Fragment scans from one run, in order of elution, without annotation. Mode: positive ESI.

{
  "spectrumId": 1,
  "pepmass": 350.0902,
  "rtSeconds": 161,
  "peaks": [[271.0602,1000],[318.0663,318],[272.0634,233],[327.0680,105],[341.0748,105],[309.0600,99],[328.0674,74],[348.1647,68],[339.0851,66],[316.3913,62],[273.0254,54],[287.0572,53],[237.0337,51],[320.8217,51],[345.0240,49],[195.0216,46],[219.0244,45],[348.2851,45],[222.0464,43],[266.8846,43],[295.9467,41],[341.0343,41],[111.0439,40],[250.0252,40],[184.0588,38],[203.0258,38],[273.0656,38],[281.0110,38],[98.9742,37],[149.0134,37],[209.9860,37],[227.0764,37],[116.9847,36],[131.0471,36],[209.1187,34],[228.0006,34]]
}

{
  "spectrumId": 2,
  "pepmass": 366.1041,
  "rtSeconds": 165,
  "peaks": [[343.0874,1000],[334.0822,604],[325.0763,521],[303.0872,510],[153.0192,282],[177.0543,275],[301.0717,179],[304.0905,128],[219.0194,105],[237.0267,100],[359.0479,100],[344.0916,86],[333.0740,84],[335.0845,76],[203.0258,75],[261.0548,55],[85.0276,51],[221.0349,51],[259.0512,51],[258.0494,47],[161.0113,47],[143.0035,46],[342.0762,44],[201.0134,42],[302.0743,39],[252.0414,38],[286.0476,37],[112.9939,37],[344.0167,35],[192.0115,33],[182.9952,31],[179.0292,30],[261.0301,29],[287.0443,29],[327.0730,29],[185.0118,28]]
}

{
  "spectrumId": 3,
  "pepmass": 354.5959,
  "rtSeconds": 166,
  "peaks": [[343.0871,1000],[334.0812,729],[177.0562,506],[303.0877,491],[325.0728,253],[153.0152,247],[304.0980,179],[346.0888,176],[301.0759,173],[329.0609,173],[154.0209,137],[259.0432,131],[261.0563,128],[333.0866,128],[325.1762,116],[149.0176,104],[295.1490,98],[326.0819,98],[166.0366,95],[236.0649,95],[259.0743,95],[289.0590,95],[198.0218,92],[208.9734,92],[336.0851,92],[97.0274,89],[130.0624,89],[172.0333,89],[243.0111,89],[180.0356,86],[301.6952,86],[324.9329,86],[167.0048,83],[195.0252,83],[219.0534,77],[237.0360,77]]
}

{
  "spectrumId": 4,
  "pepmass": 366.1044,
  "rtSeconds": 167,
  "peaks": [[343.0881,1000],[325.0777,624],[334.0823,614],[303.0854,445],[153.0189,421],[177.0543,238],[301.0716,182],[237.0284,153],[344.0862,89],[261.0522,88],[219.0192,82],[304.0926,80],[359.0476,68],[333.0753,67],[179.0334,67],[207.0695,63],[259.0495,62],[85.0283,62],[203.0203,56],[287.0443,51],[326.0723,48],[154.0223,47],[201.0066,47],[225.0088,47],[177.0113,44],[286.0432,42],[204.0272,41],[131.0028,39],[158.9983,37],[259.0167,36],[273.0314,36],[285.0788,35],[335.0787,34],[129.0536,33],[175.0422,33],[327.0726,33]]
}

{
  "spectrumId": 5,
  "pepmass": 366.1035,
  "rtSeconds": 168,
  "peaks": [[301.0717,1000],[343.0877,958],[325.0777,700],[334.0818,673],[303.0879,604],[333.0770,217],[153.0178,205],[177.0556,185],[201.0111,176],[261.0531,140],[258.0517,136],[237.0298,131],[286.0508,125],[304.0919,125],[203.0196,115],[302.0705,114],[85.0273,99],[219.0191,91],[124.9904,87],[158.9949,83],[342.0756,82],[129.0615,81],[207.0646,73],[326.1157,67],[175.0471,66],[222.0329,61],[270.0638,61],[128.9844,56],[154.0245,56],[185.0152,56],[259.0536,53],[179.0352,52],[152.9876,51],[285.1259,50],[161.0145,49],[359.0399,49]]
}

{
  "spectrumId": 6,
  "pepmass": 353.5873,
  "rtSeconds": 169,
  "peaks": [[301.0734,1000],[286.0469,361],[302.0793,323],[333.0725,171],[237.0286,167],[182.9979,141],[295.1530,141],[324.8142,141],[85.0269,138],[258.0480,134],[323.9887,130],[219.0070,115],[302.0457,112],[219.0247,108],[271.0773,104],[218.0958,100],[249.2324,100],[291.0361,100],[140.9844,97],[191.0155,97],[192.9952,93],[197.1303,93],[218.9775,93],[252.3023,93],[324.0510,93],[242.1466,89],[267.0573,89],[344.0857,89],[332.2979,86],[134.9948,82],[283.0499,82],[290.1732,82],[311.1104,82],[84.9634,78],[170.9927,78],[199.0382,78]]
}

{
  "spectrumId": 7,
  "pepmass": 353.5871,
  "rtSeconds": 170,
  "peaks": [[301.0707,1000],[333.0768,543],[302.0762,482],[286.0495,293],[349.0572,254],[84.9588,188],[342.0764,174],[343.0841,174],[343.1218,167],[236.0571,130],[304.1082,130],[201.0076,127],[258.0472,116],[110.9774,112],[237.0185,112],[247.0603,112],[327.2747,101],[183.0352,98],[133.0619,94],[155.0754,91],[198.0370,91],[273.0262,91],[146.9926,87],[332.0214,83],[103.0730,80],[116.0722,80],[131.0853,80],[179.0086,80],[235.0549,80],[271.0480,80],[278.9391,80],[303.0159,80],[326.9176,80],[145.0526,76],[209.1382,76],[216.9775,76]]
}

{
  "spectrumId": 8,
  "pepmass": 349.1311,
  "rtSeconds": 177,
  "peaks": [[349.1340,1000],[245.1144,160],[211.0826,107],[147.1178,99],[347.1117,97],[203.0741,92],[159.0313,86],[275.0648,84],[86.0279,76],[262.0341,76],[230.9210,73],[259.9899,73],[286.1540,73],[331.1738,68],[228.0286,65],[269.1094,65],[230.0943,63],[298.0674,63],[347.0412,63],[158.9943,60],[189.0217,60],[283.9165,60],[319.6577,60],[238.0231,58],[302.0457,58],[312.9186,58],[339.1152,58],[164.0616,55],[109.0250,52],[210.9966,52],[299.0284,52],[237.0302,50],[313.2010,50],[337.1217,50],[162.0559,47],[317.0985,47]]
}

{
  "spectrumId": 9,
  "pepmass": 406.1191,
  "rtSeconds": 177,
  "peaks": [[297.1018,1000],[383.1015,456],[279.0978,136],[315.1154,121],[271.1212,116],[298.1082,106],[297.0457,92],[269.1078,84],[229.0945,67],[133.0502,60],[177.1329,55],[366.9088,55],[286.1577,53],[155.0464,48],[210.9667,46],[253.0805,46],[298.9659,46],[368.1035,46],[193.0461,44],[350.0608,44],[401.1050,44],[235.0997,43],[287.1174,43],[364.1167,43],[261.8983,41],[316.0342,41],[319.1180,41],[356.1501,41],[366.0910,41],[384.0766,41],[393.2286,41],[179.0373,39],[214.0825,39],[226.0804,39],[295.9625,39],[308.1590,39]]
}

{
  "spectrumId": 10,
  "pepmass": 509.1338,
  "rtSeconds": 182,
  "peaks": [[281.0786,1000],[494.1799,920],[509.1328,705],[207.0647,639],[377.0558,367],[451.1707,347],[495.1774,261],[251.0667,246],[307.1294,235],[175.0395,209],[191.0821,183],[271.1089,166],[359.0500,158],[165.0892,155],[299.0865,152],[355.0699,149],[209.0764,129],[299.0648,126],[177.0583,120],[373.1279,117],[395.0749,112],[185.1055,109],[208.0685,106],[203.1074,103],[348.1734,103],[361.8512,103],[245.0643,97],[267.0804,97],[504.1129,95],[248.1287,92],[362.0356,92],[369.1328,92],[416.1552,92],[471.9267,92],[171.9914,89],[242.1174,89]]
}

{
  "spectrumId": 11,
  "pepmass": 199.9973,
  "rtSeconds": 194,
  "peaks": [[176.9783,1000],[199.9963,995],[194.9920,229],[176.0127,219],[158.9594,149],[185.0450,144],[106.9849,129],[198.0575,129],[157.9789,124],[177.0204,119],[184.9476,114],[195.9909,114],[105.0004,109],[157.9993,109],[168.9656,109],[175.0212,109],[185.2172,109],[193.0027,99],[125.0006,95],[176.0407,95],[154.0800,90],[188.9777,55]]
}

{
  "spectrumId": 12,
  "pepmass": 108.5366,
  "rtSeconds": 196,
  "peaks": [[87.0044,1000],[96.9864,426],[99.9481,389],[96.0100,370],[81.0699,222]]
}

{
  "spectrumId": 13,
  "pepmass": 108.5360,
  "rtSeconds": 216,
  "peaks": [[87.0048,1000],[96.0092,883],[86.0052,146],[88.0230,74],[104.0298,72]]
}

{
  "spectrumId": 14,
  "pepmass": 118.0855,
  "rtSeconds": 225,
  "peaks": [[118.0857,1000],[113.0432,50]]
}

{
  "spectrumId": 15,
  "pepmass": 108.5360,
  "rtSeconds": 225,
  "peaks": [[95.9938,1000],[96.0109,974],[87.0033,846],[86.0086,795]]
}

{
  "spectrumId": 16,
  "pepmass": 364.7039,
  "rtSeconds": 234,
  "peaks": [[86.0984,1000],[354.1728,432],[363.1785,288],[284.7777,253],[290.0992,170],[186.0841,166],[332.1873,144],[193.1079,140],[134.9431,131],[323.1725,131],[255.1082,127],[269.1189,127],[236.1444,118],[342.1805,114],[224.1020,109],[346.1751,109],[140.0707,105],[136.0750,100],[355.6940,100],[362.9212,100],[188.0821,92],[309.1545,92],[184.9718,87],[221.0907,87],[286.9342,87],[339.1718,87],[340.8994,87],[235.0474,83],[274.0741,83],[212.9259,79],[239.1344,79],[308.1543,79]]
}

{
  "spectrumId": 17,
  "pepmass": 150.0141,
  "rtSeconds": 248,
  "peaks": [[150.0145,1000],[131.9993,114],[105.0315,102],[122.0145,93],[105.0192,85],[127.0521,64]]
}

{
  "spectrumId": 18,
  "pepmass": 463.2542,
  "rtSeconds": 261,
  "peaks": [[341.1983,1000],[323.1856,475],[305.1727,313],[127.0383,230],[161.1341,121],[179.1466,120],[324.1902,109],[342.1948,96],[359.2064,91],[458.0966,91],[360.2065,87],[135.0801,85],[139.0764,85],[185.0640,83],[123.0805,74],[421.6869,72],[111.0458,69],[191.1374,69],[300.1098,69],[393.8441,67],[263.1601,65],[333.0223,62],[375.8859,62],[142.0278,60],[215.1692,60],[361.4138,60],[207.0630,58],[97.0297,56],[108.0861,56],[417.0496,56],[121.0684,54],[229.1674,54],[239.7964,54],[263.0443,53],[145.1002,51],[161.0635,51]]
}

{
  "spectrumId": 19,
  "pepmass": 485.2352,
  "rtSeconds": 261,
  "peaks": [[485.2379,1000],[399.2025,476],[400.2039,114],[259.0988,86],[177.0525,78],[399.1517,76],[418.5031,68],[446.8616,68],[382.1900,67],[190.0601,52],[259.0735,50],[373.1048,50],[375.6737,49],[440.8029,49],[415.8434,46],[227.0721,44],[293.0104,44],[207.1149,43],[313.1442,43],[261.8818,41],[376.6645,40],[128.0695,39],[354.9227,39],[379.1303,39],[145.0477,37],[202.0259,37],[173.1274,36],[344.2021,36],[350.8838,36],[424.8293,36],[402.8199,34],[247.0040,33],[252.0158,33],[292.9070,33],[369.8640,33],[428.8528,33]]
}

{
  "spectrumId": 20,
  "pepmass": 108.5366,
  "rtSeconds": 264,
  "peaks": [[98.5112,1000],[87.0045,391],[99.0124,100],[97.5125,96]]
}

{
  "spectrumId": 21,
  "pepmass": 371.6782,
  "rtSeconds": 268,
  "peaks": [[371.6764,1000],[327.1634,160],[340.6585,122],[305.1349,94],[313.6616,80],[214.0990,78],[328.1552,76],[334.4136,73],[159.0026,66],[330.1154,66],[350.1630,66],[352.9692,66],[285.1069,61],[290.1360,61],[319.0828,61],[163.0740,59],[329.1982,57],[168.0602,52],[235.0526,52],[342.3967,52],[351.1192,52],[357.0236,52],[204.1003,50],[326.6573,50],[367.0661,50],[227.0421,49],[265.1271,47],[284.8913,47],[299.1385,47],[312.1344,47],[322.3777,47],[166.9611,45],[221.0969,45],[311.9462,45],[318.1400,45],[199.0808,43]]
}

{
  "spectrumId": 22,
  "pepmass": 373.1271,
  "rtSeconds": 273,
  "peaks": [[343.0847,1000],[327.1612,518],[271.1017,400],[349.0519,333],[181.0208,289],[315.0864,289],[239.0741,274],[359.0705,267],[300.0765,244],[344.0734,230],[328.1694,222],[334.9924,222],[241.0518,215],[213.0594,207],[331.0568,207],[299.0525,200],[357.9214,200],[369.3881,200],[183.0855,193],[354.8906,193],[180.0190,185],[345.0842,178],[224.9922,170],[316.0845,170],[177.0590,163],[215.0279,163],[228.0639,163],[303.3599,163],[305.0659,156],[317.8909,156],[349.0273,156],[109.0990,148],[182.0198,148],[210.9703,148],[226.0662,148],[286.1234,148]]
}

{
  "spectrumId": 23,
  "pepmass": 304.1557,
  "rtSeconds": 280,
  "peaks": [[259.0979,1000],[290.0815,163],[269.9208,152],[229.1008,148],[227.0759,140],[267.9149,132],[220.9393,128],[276.0728,128],[202.0598,117],[282.1160,117],[191.9425,113],[272.0705,113],[158.0160,109],[281.0941,109],[173.1355,97],[278.8604,97],[203.1822,93],[278.1156,93],[283.9010,93],[265.0669,89],[225.8965,86],[189.0513,70],[244.0759,70],[279.9301,70],[291.0896,70],[298.0617,70],[302.1065,70],[233.0463,66],[256.8849,66],[261.1090,66],[205.0490,62],[226.0645,62],[180.9501,58],[288.0504,54]]
}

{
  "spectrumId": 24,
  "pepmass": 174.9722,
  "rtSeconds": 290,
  "peaks": [[174.9744,1000],[153.0444,184],[158.0023,164],[152.9509,144],[161.0329,139],[151.0108,85],[151.9348,55]]
}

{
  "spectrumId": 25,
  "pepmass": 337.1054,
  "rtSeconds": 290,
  "peaks": [[337.1102,1000],[195.0505,192],[282.0975,163],[317.0194,145],[294.1057,130],[242.2386,120],[292.1182,112],[95.0487,101],[187.0669,101],[204.0675,101],[296.0976,101],[296.9218,101],[246.0819,98],[312.9102,91],[183.0664,87],[261.9019,87],[144.9821,83],[169.1040,83],[259.0973,83],[276.9049,83],[319.0952,83],[186.1084,76],[260.0923,76],[324.3971,76],[327.8802,76],[273.0685,72],[297.0998,72],[317.0522,72],[288.9652,69],[292.9563,65],[251.0300,62],[305.1450,62],[326.1315,58],[332.9257,58],[268.9342,54],[296.3683,43]]
}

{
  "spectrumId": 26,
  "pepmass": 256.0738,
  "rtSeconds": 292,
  "peaks": [[229.0499,1000],[205.0507,760],[227.0692,614],[243.0677,556],[234.9512,433],[220.0493,304],[252.9641,263],[146.0371,228],[217.0459,205],[198.9158,193],[237.0513,181],[239.1430,175],[254.0732,164],[105.0307,158],[218.0404,158],[223.0600,152],[236.9411,152],[115.0055,146],[217.0920,146],[239.0741,146],[244.0788,140],[203.0405,129],[250.9321,129],[161.0585,123],[163.0412,123],[216.9421,123],[235.9941,123],[177.0604,117],[196.9516,117],[200.0415,117],[204.0827,117],[214.9092,117],[250.9984,117],[159.0408,111],[138.1375,105],[189.0646,105]]
}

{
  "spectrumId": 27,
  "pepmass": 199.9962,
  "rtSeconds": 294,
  "peaks": [[199.9957,1000],[176.9790,707],[176.0180,455],[185.0506,364],[197.0580,237],[158.0055,232],[181.9894,227],[131.0879,172],[174.9772,167],[159.0365,151],[194.0517,136],[108.8461,131],[167.0123,131],[175.9734,126],[170.0357,121],[106.9934,116],[132.9819,116],[184.9560,116],[159.0058,111],[74.9305,101],[125.0022,91],[195.0538,91],[194.9495,86],[158.9291,81]]
}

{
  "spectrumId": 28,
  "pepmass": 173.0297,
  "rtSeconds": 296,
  "peaks": [[150.0155,1000],[161.0388,365],[132.0025,294],[148.9735,187],[143.9949,155],[131.0060,127],[154.0658,123],[128.0644,119],[124.9869,111],[171.0406,103],[87.0421,99],[141.9570,87],[162.0055,87],[166.0243,83],[165.0091,71],[170.0348,67],[133.0560,52]]
}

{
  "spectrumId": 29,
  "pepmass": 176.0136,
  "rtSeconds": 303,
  "peaks": [[172.9660,1000],[150.0089,976],[125.0043,905],[170.0417,905],[133.9661,834],[160.9891,619],[149.0551,572],[132.0359,548],[158.0017,548],[164.9812,548],[167.0275,548],[170.9685,524]]
}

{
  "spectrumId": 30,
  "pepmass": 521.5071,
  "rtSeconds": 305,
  "peaks": [[507.4969,1000],[498.4933,422],[499.0122,373],[265.0854,358],[516.5090,255],[281.0680,167],[419.8207,162],[454.1469,162],[481.2283,152],[259.0920,147],[254.9646,137],[290.9148,137],[413.9678,137],[419.8529,137],[442.0787,137],[511.5903,137],[519.0009,127],[480.8209,123],[192.9401,118],[254.9377,118],[398.6912,118],[292.0986,113],[428.8443,113],[473.0209,113],[154.0240,108],[163.1486,108],[326.9776,108],[384.9089,108],[445.8380,108],[483.0022,108],[519.1536,108],[244.0981,103],[398.8347,103],[295.1537,98],[388.8389,98],[404.8613,93]]
}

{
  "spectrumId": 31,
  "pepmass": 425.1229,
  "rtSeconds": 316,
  "peaks": [[425.1248,1000],[395.0771,348],[410.1046,144],[386.3362,67],[390.0236,56],[365.1067,53],[318.9440,49],[373.3040,49],[375.0647,47],[340.8981,46],[352.3264,46],[363.1584,44],[303.0748,42],[329.8844,42],[401.8330,42],[294.9407,40],[230.9873,39],[333.0657,39],[340.9370,39],[362.0533,39],[405.1260,39],[416.0342,39],[215.0593,37],[263.0801,37],[285.0432,37],[324.0632,37],[352.9163,37],[274.8378,35],[296.8701,35],[395.2233,35],[218.9348,33],[230.0951,33],[335.0558,33],[410.8294,32],[421.7056,32],[305.0130,30]]
}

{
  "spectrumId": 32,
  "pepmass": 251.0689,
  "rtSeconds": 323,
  "peaks": [[251.0688,1000],[227.0552,73],[173.9334,69],[177.0073,69],[198.9169,65],[208.9665,65],[167.8696,63],[248.9279,63],[218.9623,61],[203.9409,59],[247.0106,51],[239.0098,48],[234.9563,46],[195.9096,44],[175.0773,42],[169.1006,40],[235.1859,34],[236.1205,32]]
}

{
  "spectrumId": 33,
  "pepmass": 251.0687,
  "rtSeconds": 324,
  "peaks": [[251.0704,1000],[244.9566,76],[227.9385,69],[212.9183,66],[189.0483,64],[200.9529,60],[232.0686,55],[150.0365,53],[229.0889,53],[200.9802,50],[248.9357,43],[234.9527,32]]
}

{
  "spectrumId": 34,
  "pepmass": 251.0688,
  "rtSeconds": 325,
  "peaks": [[251.0707,1000],[229.0749,109],[229.1160,79],[234.9455,69],[224.9552,50],[216.9398,48],[246.0219,48],[204.0536,46],[243.9137,46],[175.0314,44],[233.0126,42],[215.0195,40],[134.0123,36],[151.9791,36],[160.1020,34],[211.0103,31]]
}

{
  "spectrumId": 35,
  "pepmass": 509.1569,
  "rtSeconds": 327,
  "peaks": [[281.0782,1000],[251.0686,348],[299.0903,219],[282.0798,154],[300.0922,115],[269.0803,94],[468.9279,88],[388.8993,83],[185.9031,75],[242.9268,73],[252.0680,71],[417.9485,62],[392.6609,58],[444.1429,58],[477.2051,58],[229.0687,54],[270.0814,54],[298.9046,54],[377.0377,54],[163.0369,52],[438.8575,52],[439.8502,52],[457.8168,52],[296.9179,50],[283.0958,48],[288.1190,48],[430.8773,48],[488.2092,48],[279.1202,46],[281.0279,44],[282.0386,44],[363.2920,44],[227.0658,42],[302.9016,42],[428.8344,42],[242.9767,40]]
}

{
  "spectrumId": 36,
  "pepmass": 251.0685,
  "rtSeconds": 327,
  "peaks": [[251.0673,1000],[134.0869,171],[133.9704,104],[229.9943,99],[235.1278,95],[136.0072,90],[170.9591,90],[188.9699,81],[234.9541,81],[224.1951,77],[222.1470,63],[122.0696,54],[223.1336,54]]
}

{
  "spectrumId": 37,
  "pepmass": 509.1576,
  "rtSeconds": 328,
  "peaks": [[281.0780,1000],[251.0701,244],[299.0902,207],[282.0852,179],[269.0790,130],[267.0285,75],[447.8348,70],[429.5034,51],[389.8944,50],[413.0093,50],[252.0883,47],[281.1542,45],[229.0829,44],[411.8730,44],[270.8126,43],[288.0476,43],[278.2191,41],[300.1360,41],[351.8646,41],[373.6854,41],[506.6532,40],[249.0423,38],[284.8406,38],[417.8903,38],[251.0406,37],[267.0013,37],[329.9290,37],[368.8818,37],[373.4625,37],[459.1674,37],[440.1392,35],[280.8840,34],[349.0663,34],[448.7515,34],[259.0926,33],[289.1025,33]]
}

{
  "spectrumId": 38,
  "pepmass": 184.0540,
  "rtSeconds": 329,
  "peaks": [[170.0424,1000],[161.0350,509],[179.0536,316],[184.0523,243],[133.0389,209],[159.9781,167],[173.0585,141],[115.0292,133],[163.0322,129],[170.1880,125],[84.9309,118],[125.0939,118],[129.0682,114],[150.0182,114],[113.9624,110],[150.0435,110],[152.0331,99],[153.0679,91],[179.0247,91],[154.9591,80],[97.9677,76],[126.9652,76],[132.9891,76],[131.9739,72],[145.0644,65],[139.0511,46]]
}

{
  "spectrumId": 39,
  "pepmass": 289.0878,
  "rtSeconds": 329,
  "peaks": [[275.0770,1000],[266.0710,879],[251.0674,341],[229.0869,256],[242.2496,190],[265.8990,164],[276.0821,161],[257.3158,131],[90.9763,128],[285.0509,121],[215.1899,118],[212.0821,111],[280.0897,108],[248.0635,105],[221.9295,102],[284.0830,102],[229.0617,98],[269.0611,98],[287.0761,98],[228.0783,92],[253.0145,92],[257.0688,89],[220.9931,85],[277.7746,85],[157.0749,82],[175.0398,79],[185.0626,79],[236.9078,75],[259.0701,75],[286.0441,69],[143.0846,66],[211.0774,66],[220.9324,66],[139.0125,62],[221.0251,62],[266.0273,62]]
}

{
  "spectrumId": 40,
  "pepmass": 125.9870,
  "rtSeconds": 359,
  "peaks": [[84.9602,1000],[120.9967,132],[104.9752,127],[85.9635,117],[96.9962,54]]
}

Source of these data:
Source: Citrus sinensis
Acquired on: maXis 4G
Preparation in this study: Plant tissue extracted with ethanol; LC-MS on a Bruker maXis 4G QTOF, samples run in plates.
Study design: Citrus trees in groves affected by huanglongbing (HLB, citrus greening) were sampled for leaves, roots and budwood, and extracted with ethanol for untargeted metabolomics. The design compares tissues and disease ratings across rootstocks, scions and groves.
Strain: Parson Brown
Material: Leaf
Health: Sick
Hlb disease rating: 4
Genotype: rootstock: Sour Orange
Project: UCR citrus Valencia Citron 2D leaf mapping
